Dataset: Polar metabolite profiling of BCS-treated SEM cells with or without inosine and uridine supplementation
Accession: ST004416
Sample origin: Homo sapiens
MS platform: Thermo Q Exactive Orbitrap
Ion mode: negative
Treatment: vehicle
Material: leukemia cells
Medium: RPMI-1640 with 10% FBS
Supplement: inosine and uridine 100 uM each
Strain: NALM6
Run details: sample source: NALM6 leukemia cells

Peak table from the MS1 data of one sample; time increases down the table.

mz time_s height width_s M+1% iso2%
374.045 863 4.1e4 12 - -
609.097 863 3.6e4 13 - -
138.972 863 3.1e4 54 - -
325.911 863 2.8e4 12 - -
365.975 864 3.7e4 60 - -
166.052 864 3.6e4 84 - -
263.475 864 3.5e4 12 - -
360.971 864 3.5e4 26 - -
198.972 864 3.3e4 8 - -
394.986 865 8.9e4 36 - -
291.953 865 5.6e4 65 - -
334.998 865 3.1e4 10 - -
343.031 866 4.8e4 21 - -
140.000 866 3.9e4 105 - -
427.053 866 3.3e4 12 - -
269.212 866 2.9e4 11 - -
102.020 866 2.8e4 12 - -
333.019 866 2.7e4 12 - -
124.018 867 2.9e4 31 - -
373.042 869 2.1e5 16 - -
507.063 869 1.1e5 32 26 -
389.985 869 6.0e4 84 - -
220.147 869 3.3e4 16 - -
130.052 869 3.3e4 42 - -
166.045 869 3.1e4 19 - -
443.046 869 2.6e4 13 - -
313.004 870 5.2e5 226 - -
503.981 870 1.0e5 35 - -
477.052 870 4.3e4 32 - -
410.931 870 3.7e4 12 - -
389.036 870 3.3e4 22 - -
445.062 870 3.3e4 14 - -
171.031 870 3.3e4 17 - -
546.975 870 2.7e4 14 - -
202.073 870 2.4e4 10 - -
356.026 871 1.2e5 19 - -
541.068 871 3.9e4 23 - -
442.963 871 3.7e4 26 - -
185.083 871 3.6e4 76 - -
224.057 871 3.0e4 14 - -
337.898 871 2.8e4 8 - -
156.003 871 2.7e4 11 - -
241.218 871 2.6e4 7 - -
89.024 872 8.3e5 17 - -
273.942 872 4.8e4 42 - -
450.948 872 3.9e4 22 - -
153.993 872 3.7e4 18 - -
210.034 872 3.5e4 49 - -
351.057 872 3.1e4 16 - -
129.021 873 1.7e6 17 - -
255.015 873 2.8e4 8 - -
204.031 873 2.7e4 8 - -
299.005 873 2.6e4 10 - -
195.907 875 1.4e5 59 - -
197.997 875 5.4e4 14 - -
135.058 875 4.2e4 31 - -
135.021 875 3.7e4 100 - -
398.967 875 3.6e4 16 - -
169.027 875 3.0e4 16 - -
244.987 875 2.6e4 16 - -
382.965 876 2.6e5 70 27 -
356.976 876 5.7e4 80 - -
532.040 876 3.7e4 16 - -
241.036 876 3.1e4 13 - -
357.030 876 2.6e4 8 - -
194.907 877 8.7e5 61 - -
531.976 877 8.6e4 18 - -
273.883 877 6.7e4 44 - -
128.012 877 4.5e4 85 - -
314.006 877 4.2e4 47 - -
253.002 877 3.9e4 19 - -
260.873 877 3.0e4 11 - -
385.042 877 3.0e4 26 - -
381.970 878 4.0e5 25 - -
394.938 878 8.9e4 31 - -
586.993 878 4.5e4 30 - -
196.904 878 3.9e4 53 - -
572.001 878 3.8e4 29 - -
468.959 878 3.6e4 47 - -
415.052 878 3.5e4 10 - -
365.975 878 3.2e4 10 - -
363.996 878 2.6e4 20 - -
390.981 879 1.7e5 115 20 -
127.053 879 3.1e4 8 - -
187.062 879 2.6e4 7 - -
396.970 881 1.8e5 8 - -
215.014 881 3.2e4 10 - -
384.003 882 7.2e5 17 18 5
185.988 882 5.6e5 31 - -
275.041 882 1.4e5 14 - -
230.980 882 1.2e5 28 - -
276.932 882 3.6e4 137 - -
170.834 882 3.5e4 24 - -
184.026 882 3.2e4 20 - -
89.024 883 8.1e5 20 4 -
141.021 883 3.1e5 16 - -
231.973 883 7.6e4 24 - -
790.941 883 6.8e4 28 - -
305.015 883 6.4e4 17 - -
192.912 883 5.8e4 50 - -
173.083 883 2.8e4 13 - -
287.005 883 2.5e4 18 - -
570.998 884 1.5e5 42 - -
593.977 884 5.4e4 35 - -
700.963 884 3.6e4 23 - -
181.993 884 3.0e4 11 - -
254.016 884 3.0e4 10 - -
199.955 884 2.5e4 10 - -
229.977 885 1.5e6 28 - -
272.883 885 2.3e5 54 - -
155.990 885 8.7e4 24 - -
494.890 885 7.5e4 36 - -
274.880 885 3.3e4 13 - -
187.983 885 3.2e4 12 - -
294.904 885 3.1e4 6 - -
254.982 887 1.3e6 16 8 5
369.003 887 1.8e5 17 16 -
715.945 887 6.5e4 29 - -
135.972 887 4.9e4 29 - -
170.996 887 4.3e4 31 - -
265.148 887 3.7e4 38 - -
401.036 887 3.6e4 31 - -
126.906 887 3.5e4 19 - -
279.939 887 2.8e4 13 - -
129.021 888 1.6e6 10 - -
197.997 888 5.5e4 96 - -
242.961 888 4.4e4 128 - -
194.047 888 3.7e4 75 - -
287.041 888 3.4e4 23 - -
479.068 889 8.9e4 20 - -
298.914 889 8.8e4 168 - -
325.014 889 6.1e4 19 - -
350.861 889 3.7e4 56 - -
151.041 889 3.0e4 12 - -
197.980 890 4.4e4 126 - -
377.037 890 4.1e4 22 - -
207.031 890 3.9e4 142 - -
124.989 890 3.4e4 11 - -
289.029 890 3.3e4 25 - -
250.145 890 2.5e4 8 - -
390.031 891 1.0e5 20 34 -
220.937 891 6.4e4 168 - -
197.959 891 6.1e4 126 - -
607.938 891 5.1e4 53 - -
235.171 891 3.9e4 30 - -
85.004 891 3.6e4 25 - -
211.019 891 3.5e4 59 - -
210.932 891 3.0e4 16 - -
298.987 893 7.1e4 24 - -
186.991 893 4.8e4 25 - -
233.031 893 4.2e4 28 - -
379.052 893 3.5e4 12 - -
289.057 893 3.5e4 7 - -
260.873 893 3.4e4 5 - -
207.014 893 2.7e4 7 - -
503.049 894 4.2e4 13 - -
90.028 894 3.5e4 6 - -
210.034 894 3.4e4 11 - -
163.053 894 3.1e4 7 - -
192.031 895 2.6e4 10 - -
235.122 895 2.5e4 13 - -
112.989 896 2.0e5 5 - -
140.984 896 3.8e4 16 - -
124.005 896 3.6e4 13 - -
221.083 896 3.2e4 30 - -
157.052 896 3.2e4 13 - -
241.965 896 3.2e4 18 - -
366.987 896 3.2e4 28 - -
241.036 896 2.8e4 11 - -
204.031 896 2.6e4 41 - -
175.019 897 5.0e4 35 - -
218.945 897 4.8e4 80 - -
156.003 897 3.3e4 13 - -
378.988 899 7.4e5 22 17 5
396.970 899 1.5e5 18 - -
309.916 899 6.0e4 17 - -
244.008 899 3.8e4 24 - -
220.147 899 3.8e4 67 - -
288.975 899 3.6e4 135 - -
185.010 899 2.8e4 10 - -
127.041 899 2.8e4 20 - -
481.977 899 2.7e4 8 - -
139.053 899 2.7e4 25 - -
508.927 900 1.1e5 23 - -
414.951 900 9.4e4 24 - -
410.923 900 8.3e4 25 - -
824.929 900 6.2e4 20 - -
275.979 900 6.0e4 29 - -
411.013 900 4.3e4 18 - -
442.949 900 4.0e4 16 - -
135.058 900 2.9e4 8 - -
112.989 901 2.1e5 16 - -
153.993 901 6.4e4 25 - -
151.053 901 4.4e4 66 - -
341.109 901 3.1e4 7 - -
216.982 901 2.8e4 7 - -
212.974 902 3.0e5 23 11 -
322.980 902 2.9e5 29 16 -
410.983 902 1.7e5 31 - -
427.958 902 6.3e4 28 - -
